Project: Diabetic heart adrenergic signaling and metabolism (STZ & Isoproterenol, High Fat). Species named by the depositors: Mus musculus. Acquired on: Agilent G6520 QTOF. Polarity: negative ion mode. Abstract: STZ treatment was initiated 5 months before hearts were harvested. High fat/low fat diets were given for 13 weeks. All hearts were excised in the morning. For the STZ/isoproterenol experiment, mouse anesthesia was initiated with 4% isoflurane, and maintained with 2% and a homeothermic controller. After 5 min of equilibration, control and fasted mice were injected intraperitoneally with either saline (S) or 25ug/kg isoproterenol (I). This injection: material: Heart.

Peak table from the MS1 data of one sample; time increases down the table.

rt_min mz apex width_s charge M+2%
2.21 561.317 1.0e3 7 - -
2.21 1165.259 1.0e3 7 1 -
2.21 427.177 9.5e2 8 - -
2.21 429.178 9.4e2 5 - -
2.21 710.946 7.5e2 17 - -
2.23 135.895 1.7e3 14 - -
2.23 92.928 1.5e3 13 - -
2.23 261.059 1.4e3 10 - -
2.23 260.922 1.2e3 6 - -
2.23 380.908 1.0e3 12 - -
2.23 447.328 9.7e2 10 - -
2.23 94.926 9.3e2 29 - -
2.23 1164.261 8.0e2 7 - -
2.23 613.900 7.8e2 25 - -
2.23 545.248 7.5e2 13 - -
2.23 745.926 7.4e2 11 - -
2.23 1091.243 7.0e2 7 - -
2.25 311.299 1.7e3 7 - -
2.25 101.025 1.6e3 11 - -
2.25 89.025 1.1e3 9 - -
2.25 291.185 1.1e3 9 - -
2.25 575.245 1.1e3 10 - -
2.25 653.461 1.1e3 6 - -
2.25 260.919 9.3e2 11 - -
2.25 263.011 9.0e2 5 - -
2.25 1017.222 8.4e2 7 1 67
2.25 276.935 8.4e2 7 - -
2.25 649.276 8.4e2 8 - -
2.25 383.075 8.1e2 5 - -
2.25 683.511 7.8e2 6 - -
2.25 661.331 7.7e2 5 - -
2.25 516.158 7.2e2 9 - -
2.25 943.203 6.9e2 6 - -
2.26 321.076 1.8e3 7 - -
2.26 313.052 1.6e3 10 - -
2.26 503.099 1.4e3 8 - -
2.26 1122.021 9.8e2 46 - -
2.26 114.936 9.2e2 8 - -
2.26 329.092 8.5e2 7 - -
2.26 755.543 8.4e2 6 - -
2.26 563.247 7.4e2 9 - -
2.26 737.348 7.1e2 9 - -
2.26 118.929 6.9e2 5 - -
2.28 691.977 1.5e3 62 - -
2.28 136.934 1.5e3 18 - -
2.28 395.099 1.5e3 7 - -
2.28 259.921 1.4e3 6 - -
2.28 984.995 1.3e3 12 - -
2.28 194.907 1.2e3 14 - -
2.28 150.887 1.2e3 13 - -
2.28 198.955 1.2e3 13 - -
2.28 713.186 8.2e2 6 - -
2.28 329.923 7.5e2 10 - -
2.28 274.054 7.4e2 6 - -
2.28 1010.004 7.0e2 156 - -
2.30 991.953 1.6e3 12 - -
2.30 399.058 1.3e3 8 - -
2.30 270.799 1.1e3 10 - -
2.30 579.255 9.2e2 7 - -
2.31 393.100 1.7e3 12 - -
2.31 357.125 1.0e3 13 - -
2.31 938.004 8.6e2 176 - -
2.33 600.238 1.7e3 7 1 -
2.33 225.011 8.3e2 8 - -
2.35 487.285 7.6e2 22 - -
2.38 305.084 1.1e3 5 - -
2.38 727.991 1.1e3 26 - -
2.40 966.000 1.0e3 45 1 -
2.43 325.030 1.3e3 9 - -
2.43 199.805 9.0e2 53 - -
2.44 195.812 1.6e3 70 - -
2.46 197.808 1.6e3 54 - -
2.46 418.326 7.1e2 10 - -
2.48 316.883 7.2e2 11 - -
2.49 212.085 7.8e2 10 - -
2.51 794.951 8.9e2 11 - -
2.53 158.058 1.6e3 16 - -
2.53 744.953 7.0e2 8 - -
2.54 402.315 9.3e2 13 - -
2.54 445.353 6.9e2 19 - -
2.58 380.977 7.7e2 24 - -
2.61 430.976 8.4e2 16 - -
2.61 193.055 8.0e2 24 - -
2.63 160.843 1.0e3 39 - -
2.64 330.981 8.7e2 18 - -
2.64 233.046 7.9e2 15 - -
2.66 256.093 1.7e3 24 - -
2.66 275.106 8.2e2 17 - -
2.68 286.912 7.4e2 29 - -
2.69 287.057 1.7e3 26 - -
2.69 330.920 9.4e2 31 - -
2.71 406.160 1.8e3 167 - -
2.73 122.969 8.3e2 32 - -
2.73 176.900 7.4e2 8 - -
2.73 274.053 6.8e2 19 - -
2.74 325.033 1.4e3 25 - -
2.74 161.843 7.0e2 25 - -
2.76 314.046 1.0e3 17 - -
2.76 284.269 7.5e2 19 - -
2.78 208.934 1.3e3 16 - -
2.79 232.925 1.7e3 31 - -
2.79 162.840 8.6e2 46 - -
2.79 280.986 7.1e2 14 - -
2.81 407.161 8.0e2 28 - -
2.83 111.001 9.0e2 53 - -
2.83 275.110 9.0e2 7 - -
2.84 249.042 1.2e3 19 - -
2.84 245.183 9.0e2 15 - -
2.86 116.963 1.7e3 258 - -
2.86 230.987 6.9e2 28 - -
2.88 191.056 9.8e2 28 - -
2.88 265.148 8.6e2 17 - -
2.89 195.907 7.9e2 45 - -
2.91 428.134 1.4e3 15 - -
2.91 257.927 7.4e2 19 - -
2.93 327.031 8.7e2 7 - -
2.94 177.043 1.1e3 40 - -
2.94 263.006 7.6e2 20 - -
2.96 235.065 8.2e2 18 - -
2.96 130.995 7.8e2 11 - -
2.96 407.157 7.6e2 29 - -
2.98 248.974 1.6e3 69 - -
2.98 174.957 8.2e2 36 - -
2.99 233.045 1.0e3 4 - -
3.03 137.035 7.6e2 34 - -
3.06 312.909 8.8e2 39 - -
3.09 351.221 1.8e3 12 1 -
3.09 332.270 9.9e2 41 - -
3.11 337.205 1.8e3 11 1 -
3.11 473.277 7.1e2 13 - -
3.12 395.248 1.5e3 11 - -
3.12 439.273 1.3e3 11 - -
3.12 330.976 7.1e2 14 - -
3.14 411.244 1.2e3 13 - -
3.14 711.941 9.1e2 180 - -
3.14 327.031 8.7e2 59 - -
3.14 176.984 7.5e2 53 - -
3.14 161.843 7.2e2 29 - -
3.16 425.260 1.1e3 6 - -
3.16 263.007 7.3e2 11 - -
3.17 353.202 1.7e3 10 - -
3.17 132.869 9.6e2 83 - -
3.17 455.266 9.3e2 11 - -
3.19 338.344 1.4e3 17 - -
3.19 176.896 8.8e2 11 - -
3.19 469.284 8.5e2 11 - -
3.19 426.970 8.2e2 11 - -
3.21 441.255 9.9e2 11 - -
3.21 135.050 9.7e2 32 - -
3.22 397.228 1.2e3 12 - -
3.24 233.000 1.1e3 7 - -
3.26 430.138 1.1e3 36 - -
3.27 377.237 1.4e3 11 - -
3.27 407.163 8.6e2 7 - -
3.27 132.900 7.3e2 15 - -
3.29 111.002 1.1e3 16 - -
3.29 274.053 9.6e2 26 - -
3.31 266.153 8.6e2 13 - -
3.32 173.958 7.1e2 18 - -
3.34 349.019 1.0e3 66 - -
3.36 613.509 8.3e2 19 - -
3.37 235.066 7.4e2 7 - -
3.39 339.199 1.2e3 13 - -
3.41 198.957 9.7e2 53 - -
3.41 272.884 9.3e2 24 - -
3.42 233.003 1.3e3 6 - -
3.42 326.187 1.0e3 13 - -
3.44 325.032 1.5e3 59 - -
3.47 195.906 8.3e2 17 - -
3.47 263.006 7.5e2 19 - -
3.49 177.041 1.2e3 19 - -
3.49 286.915 8.1e2 46 - -
3.52 345.092 9.8e2 25 - -
3.52 192.070 8.2e2 24 - -
3.54 389.309 1.4e3 116 - -
3.54 191.057 1.0e3 45 - -
3.54 274.057 9.3e2 24 - -
3.54 330.922 8.8e2 14 - -
3.54 173.959 6.9e2 24 - -
3.56 275.168 1.0e3 15 - -
3.59 364.090 7.5e2 38 - -
3.64 111.002 8.8e2 52 - -
3.66 329.287 1.0e3 22 - -
3.66 280.987 7.4e2 21 - -
3.71 198.954 9.0e2 11 - -
3.71 274.053 8.3e2 27 - -
3.71 315.043 8.2e2 24 - -
3.72 210.071 1.5e3 71 - -
3.72 71.015 1.1e3 5 - -
3.72 444.140 1.0e3 86 - -
3.74 233.046 1.2e3 15 - -
3.75 160.843 7.9e2 52 - -
3.79 249.044 1.3e3 7 - -
3.79 265.148 7.4e2 16 - -
3.80 431.141 9.2e2 21 - -
3.80 168.993 7.2e2 35 - -
3.82 113.026 1.0e3 48 - -
3.82 256.239 7.9e2 29 - -
3.82 330.919 6.9e2 8 - -
3.84 390.022 1.1e3 80 - -
3.85 466.123 7.9e2 14 - -
3.85 171.141 6.9e2 14 - -
3.89 314.044 1.7e3 71 - -
3.97 149.046 1.1e3 46 - -
3.97 392.021 1.1e3 41 - -
3.97 179.055 7.4e2 29 - -
3.97 549.325 6.9e2 57 - -
3.99 233.002 1.4e3 17 - -
3.99 430.974 7.9e2 59 - -
3.99 143.035 7.5e2 59 - -
4.00 157.124 1.2e3 37 - -
4.00 176.982 6.9e2 8 - -
4.02 248.974 1.6e3 62 - -
4.02 191.056 1.1e3 21 - -
4.05 623.219 1.1e3 45 - -
4.05 390.028 1.0e3 8 - -
4.07 531.102 9.5e2 16 1 -
4.09 465.127 1.8e3 26 - -
4.09 332.271 1.0e3 151 - -
4.10 120.039 1.4e3 134 - -
4.10 235.065 9.7e2 40 - -
4.17 315.044 7.9e2 21 - -
4.17 171.138 7.3e2 40 - -
4.19 195.907 8.8e2 17 - -
4.22 198.955 1.1e3 32 - -
4.24 393.022 7.4e2 43 - -
4.24 212.083 7.3e2 71 - -
4.25 136.935 1.4e3 120 - -
4.25 466.131 8.2e2 10 - -
4.27 249.042 1.7e3 174 - -
4.27 422.232 7.2e2 15 - -
4.29 807.992 1.3e3 54 - -
4.29 293.178 9.0e2 20 - -
4.29 637.212 7.1e2 18 - -
4.34 210.934 7.1e2 12 - -
4.34 230.985 6.9e2 21 - -
4.35 138.021 7.9e2 14 - -
4.37 330.921 9.0e2 60 - -
4.37 466.127 7.2e2 10 - -
4.38 253.219 9.5e2 14 - -
4.38 637.206 7.4e2 8 - -
4.40 297.245 1.7e3 21 - -
4.42 174.957 6.9e2 5 - -
4.43 263.006 7.8e2 19 - -
4.45 312.043 1.4e3 15 - -
4.45 314.045 7.9e2 14 - -
4.47 193.056 1.2e3 82 - -
4.50 312.910 9.7e2 35 - -
4.52 519.113 7.9e2 55 - -
4.52 228.208 7.3e2 5 - -
4.52 265.030 7.0e2 23 - -
4.53 234.999 7.9e2 24 - -
4.53 447.138 7.9e2 13 - -
4.53 286.101 7.1e2 53 - -
4.55 177.043 1.4e3 157 - -
4.55 196.908 7.2e2 18 - -
4.57 465.135 1.6e3 5 - -
4.57 257.928 7.3e2 10 - -
4.58 174.060 9.6e2 9 - -
4.60 111.001 7.8e2 27 - -
4.62 210.931 8.9e2 5 - -
4.62 132.869 8.0e2 76 - -
4.65 345.094 9.8e2 70 - -
4.65 198.956 9.5e2 58 - -
4.67 465.127 1.2e3 13 - -
4.67 141.018 1.2e3 22 - -
4.68 233.001 1.4e3 41 - -
4.68 212.084 8.2e2 21 - -
4.68 257.924 8.2e2 9 - -
4.72 210.933 1.0e3 12 - -
4.72 407.159 1.0e3 19 - -
4.72 173.958 9.8e2 41 - -
4.75 202.055 8.8e2 108 - -
4.77 275.107 1.4e3 142 - -
4.80 180.995 7.0e2 15 - -
4.87 269.218 8.8e2 9 - -
4.87 263.007 7.3e2 14 - -
4.88 422.230 8.7e2 83 - -
4.92 256.236 7.7e2 28 - -
4.93 176.898 1.4e3 98 - -
4.93 136.935 1.2e3 9 - -
4.93 345.093 1.0e3 21 - -
4.95 327.031 9.0e2 22 - -
4.97 211.132 9.3e2 17 - -
4.97 261.054 7.4e2 10 - -
4.98 600.238 7.5e2 31 - -
4.98 272.103 7.4e2 19 - -
5.00 274.054 1.2e3 82 - -
5.00 313.045 9.1e2 13 - -
5.03 636.212 1.1e3 99 - -
5.08 265.030 7.4e2 30 - -
5.10 233.045 1.0e3 14 - -
5.10 276.051 7.6e2 15 - -
5.11 135.034 8.9e2 6 - -
5.11 444.136 8.3e2 44 - -
5.13 465.143 1.2e3 19 - -
5.15 120.039 9.1e2 41 - -
5.15 257.925 9.1e2 18 - -
5.15 519.113 8.8e2 26 - -
5.15 337.314 6.9e2 15 - -
5.18 329.289 9.1e2 96 - -
5.18 330.981 7.2e2 12 - -
5.20 291.096 7.9e2 8 - -
5.21 136.935 1.4e3 15 - -
5.21 160.842 8.4e2 30 - -
5.23 311.298 1.3e3 15 - -
5.25 311.295 1.7e3 27 - -
5.26 125.044 1.3e3 71 - -
5.26 272.104 7.7e2 7 - -
5.28 195.812 1.3e3 114 - -
5.28 367.241 1.0e3 15 - -
5.28 195.907 9.9e2 57 - -
5.28 312.910 7.6e2 28 - -
5.28 171.141 7.1e2 8 - -
5.30 159.846 1.0e3 79 - -
5.30 176.984 7.2e2 53 - -
5.31 111.001 8.0e2 108 - -
5.31 160.843 7.9e2 6 - -
5.33 286.913 1.3e3 135 - -
5.35 161.011 8.3e2 35 - -
5.36 217.030 1.1e3 23 - -
5.36 122.969 1.1e3 25 - -
5.36 345.091 1.0e3 5 - -
5.38 293.177 1.4e3 21 - -
5.38 210.932 1.1e3 53 - -
5.38 311.300 9.6e2 10 - -
5.38 284.270 7.8e2 27 - -
5.38 313.042 7.4e2 5 - -
5.40 465.133 1.2e3 15 - -
5.43 483.380 8.3e2 25 - -
5.45 248.974 1.4e3 103 - -
5.48 1010.005 7.6e2 32 - -
5.50 984.998 7.0e2 83 - -
5.51 136.935 1.2e3 33 - -
5.53 329.289 8.6e2 31 - -
5.53 519.108 8.0e2 21 - -
5.55 599.235 9.9e2 56 - -
5.56 162.840 7.9e2 62 - -
5.56 198.953 7.2e2 7 - -
5.58 230.919 7.0e2 59 - -
5.61 313.183 1.3e3 19 - -
5.61 198.957 7.1e2 6 - -
5.63 161.843 1.1e3 25 - -
5.64 195.809 8.8e2 7 - -
5.66 407.158 9.0e2 30 - -
5.66 711.941 8.6e2 48 - -
5.69 171.139 9.4e2 30 - -
5.69 345.095 9.2e2 13 - -
5.71 199.806 8.2e2 52 - -
5.78 198.957 7.6e2 26 - -
5.81 235.000 7.3e2 21 - -
5.84 406.160 1.7e3 55 - -
5.84 637.209 1.2e3 184 - -
5.86 330.920 7.3e2 25 - -
5.88 161.012 7.9e2 44 - -
5.89 257.923 7.1e2 6 - -
5.98 199.006 8.6e2 17 - -
5.98 407.164 7.0e2 11 - -
6.01 217.074 8.5e2 11 - -
6.01 284.268 7.3e2 49 - -
6.03 938.003 7.5e2 57 - -
6.06 176.982 7.0e2 19 - -
6.09 444.135 9.4e2 47 - -
6.11 272.886 1.1e3 71 - -
6.11 330.921 7.0e2 10 - -
6.11 248.049 6.9e2 22 - -
6.13 233.045 1.1e3 15 - -
6.13 261.056 7.4e2 20 - -
6.13 600.232 6.9e2 9 - -
6.19 132.869 7.9e2 37 - -
6.21 249.038 1.4e3 8 - -
6.23 233.002 1.5e3 82 - -
6.24 176.897 1.2e3 42 - -
6.24 233.042 1.1e3 8 - -
6.24 199.805 8.7e2 48 - -
6.24 171.140 7.6e2 12 - -
6.26 136.936 1.5e3 34 - -
6.29 272.883 9.9e2 11 - -
6.32 274.053 1.2e3 72 - -
6.32 120.039 8.7e2 13 - -
6.36 210.933 1.1e3 51 - -
6.37 336.898 7.3e2 29 - -
6.39 202.054 9.5e2 15 - -
6.41 407.159 8.3e2 36 - -
6.42 444.131 8.1e2 4 - -
6.42 711.939 7.4e2 17 - -
6.44 198.955 9.8e2 34 - -
6.44 599.239 8.6e2 8 - -
6.46 221.085 8.5e2 12 - -
6.47 249.038 1.6e3 38 - -
6.47 367.245 1.5e3 216 - -
6.47 177.043 1.3e3 19 - -
6.47 272.884 1.1e3 21 - -
6.47 159.846 1.1e3 104 - -
6.47 256.238 7.5e2 58 - -
6.49 345.091 1.2e3 59 - -
6.49 196.906 7.8e2 46 - -
6.51 195.907 1.4e3 119 - -
6.51 120.036 7.8e2 10 - -
6.52 329.288 9.9e2 64 - -
